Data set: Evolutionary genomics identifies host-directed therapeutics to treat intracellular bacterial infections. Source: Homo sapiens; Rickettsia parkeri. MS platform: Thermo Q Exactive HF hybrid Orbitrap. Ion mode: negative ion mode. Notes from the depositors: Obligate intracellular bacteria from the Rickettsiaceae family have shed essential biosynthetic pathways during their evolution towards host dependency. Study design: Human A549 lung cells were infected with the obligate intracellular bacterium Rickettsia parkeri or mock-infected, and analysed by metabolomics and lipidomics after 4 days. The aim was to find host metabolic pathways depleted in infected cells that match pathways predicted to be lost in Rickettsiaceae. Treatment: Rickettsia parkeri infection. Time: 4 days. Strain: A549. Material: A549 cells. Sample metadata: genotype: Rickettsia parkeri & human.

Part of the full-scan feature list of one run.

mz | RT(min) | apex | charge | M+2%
255.0294 | 5.70 | 2.5e5 | - | -
252.0878 | 5.70 | 1.6e5 | - | -
281.9296 | 5.70 | 1.4e5 | - | -
316.8982 | 5.70 | 1.3e5 | - | -
385.0747 | 5.70 | 2.3e5 | 1 | -
90.9875 | 5.71 | 2.4e5 | - | -
859.5347 | 5.71 | 1.3e5 | - | -
194.0293 | 5.71 | 2.4e5 | - | -
306.0267 | 5.71 | 1.7e5 | - | -
228.0103 | 5.71 | 1.0e5 | - | -
480.3100 | 5.73 | 4.7e5 | 1 | -
91.0199 | 5.73 | 2.5e5 | - | -
244.1190 | 5.73 | 1.7e5 | - | -
485.3381 | 5.74 | 1.5e5 | 1 | -
732.4831 | 5.74 | 1.4e5 | 1 | -
126.8809 | 5.74 | 1.2e5 | - | -
478.2942 | 5.74 | 2.8e5 | 1 | -
61.9883 | 5.75 | 1.2e6 | - | -
104.0176 | 5.75 | 1.1e6 | 1 | -
151.9845 | 5.75 | 1.0e6 | - | -
810.5301 | 5.76 | 1.2e5 | 1 | -
213.8953 | 5.76 | 2.2e5 | - | -
233.9529 | 5.76 | 1.1e5 | - | -
255.8222 | 5.77 | 4.6e5 | - | -
257.8192 | 5.77 | 4.2e5 | - | -
215.8922 | 5.77 | 1.5e5 | - | -
259.8161 | 5.77 | 1.5e5 | - | -
126.8809 | 5.77 | 1.1e5 | - | -
452.2785 | 5.78 | 3.0e5 | 1 | -
786.5299 | 5.79 | 2.4e5 | 1 | -
311.1403 | 5.79 | 1.0e5 | - | -
160.0615 | 5.80 | 1.1e6 | - | -
275.1038 | 5.81 | 1.9e5 | 1 | -
758.4985 | 5.81 | 1.6e5 | 1 | -
788.5455 | 5.81 | 3.4e5 | 1 | 15
92.9957 | 5.81 | 1.1e5 | - | -
760.5143 | 5.82 | 6.1e5 | 1 | 11
438.2991 | 5.82 | 2.2e5 | 1 | -
885.5509 | 5.82 | 8.1e5 | 1 | -
887.5657 | 5.82 | 7.3e5 | 1 | 17
